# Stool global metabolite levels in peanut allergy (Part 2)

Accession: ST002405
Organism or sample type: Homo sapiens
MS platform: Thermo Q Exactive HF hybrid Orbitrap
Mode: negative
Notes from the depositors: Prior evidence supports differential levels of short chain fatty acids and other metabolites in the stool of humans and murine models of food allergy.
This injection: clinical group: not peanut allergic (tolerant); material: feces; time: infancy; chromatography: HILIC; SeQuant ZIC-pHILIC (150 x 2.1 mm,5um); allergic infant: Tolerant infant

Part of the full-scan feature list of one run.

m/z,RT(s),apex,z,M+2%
233.042,291,3.9e5,1,-
174.022,291,3.6e5,-,-
173.045,291,3.0e5,-,-
100.985,291,2.5e5,-,-
296.100,291,2.3e5,-,-
229.119,291,1.5e5,-,-
123.056,291,1.5e5,-,-
239.104,291,1.4e5,-,-
127.076,291,8.6e4,-,-
233.951,291,7.6e4,-,-
244.619,291,7.4e4,-,-
437.255,291,7.4e4,-,-
713.288,291,6.8e4,-,-
369.131,291,6.6e4,-,-
220.139,291,6.3e4,-,-
235.104,291,6.2e4,-,-
232.262,291,5.8e4,-,-
199.097,291,5.8e4,-,-
155.089,291,5.7e4,-,-
123.901,291,5.4e4,-,-
216.087,291,5.4e4,-,-
107.877,291,5.2e4,-,-
121.786,291,4.0e4,-,-
227.103,293,1.6e5,-,-
129.055,293,1.6e5,-,-
197.093,293,1.6e5,-,-
194.045,293,1.2e5,-,-
274.120,293,1.1e5,-,-
186.077,293,9.3e4,-,-
261.062,293,8.8e4,-,-
241.144,293,8.6e4,-,-
272.162,293,8.2e4,-,-
234.169,293,7.8e4,-,-
705.285,293,7.6e4,-,-
219.131,293,7.4e4,-,-
557.283,293,7.2e4,-,-
151.040,293,6.6e4,-,-
245.115,293,6.2e4,-,-
199.061,293,6.2e4,-,-
231.044,293,6.2e4,-,-
380.183,293,5.6e4,-,-
96.224,293,5.3e4,-,-
172.061,293,5.1e4,-,-
198.077,294,3.8e5,-,-
143.107,294,1.6e5,-,-
169.771,294,1.3e5,-,-
279.135,294,1.2e5,-,-
239.103,294,1.2e5,-,-
357.214,294,9.9e4,-,-
198.040,294,8.3e4,-,-
121.012,294,8.0e4,-,-
224.165,294,7.6e4,-,-
216.033,294,5.8e4,-,-
206.123,294,5.8e4,-,-
237.113,294,5.7e4,-,-
113.035,294,5.2e4,-,-
149.081,294,4.8e4,-,-
224.043,294,4.1e4,-,-
202.128,296,2.2e5,-,-
341.172,296,2.0e5,-,-
152.082,296,1.1e5,-,-
171.102,296,1.1e5,-,-
221.083,296,8.5e4,-,-
269.103,296,5.0e4,-,-
172.097,297,1.3e5,-,-
200.092,297,1.0e5,-,-
233.154,297,8.1e4,-,-
503.233,297,7.8e4,-,-
361.162,297,6.4e4,-,-
237.091,297,6.2e4,-,-
263.068,297,6.2e4,-,-
215.776,297,6.2e4,-,-
301.166,297,6.0e4,-,-
85.028,297,5.5e4,-,-
300.348,299,2.8e5,-,-
425.282,299,1.0e5,-,-
244.127,299,9.4e4,-,-
202.108,299,8.7e4,-,-
261.088,299,7.2e4,-,-
88.039,299,7.1e4,-,-
785.810,299,7.0e4,-,-
196.061,300,1.0e5,-,-
195.066,300,9.0e4,-,-
73.028,300,8.9e4,-,-
221.093,300,6.4e4,-,-
84.008,302,2.7e5,-,-
129.055,302,1.6e5,-,-
243.045,302,1.5e5,-,-
176.038,302,8.9e4,-,-
330.109,302,4.4e4,-,-
244.614,304,1.9e5,-,-
283.264,304,1.5e5,-,-
166.054,304,1.5e5,-,-
623.255,304,1.4e5,-,-
161.081,304,1.1e5,-,-
296.617,304,1.1e5,-,-
489.233,304,9.1e4,-,-
143.034,304,9.0e4,-,-
87.035,305,3.7e5,-,-
121.029,305,2.0e5,-,-
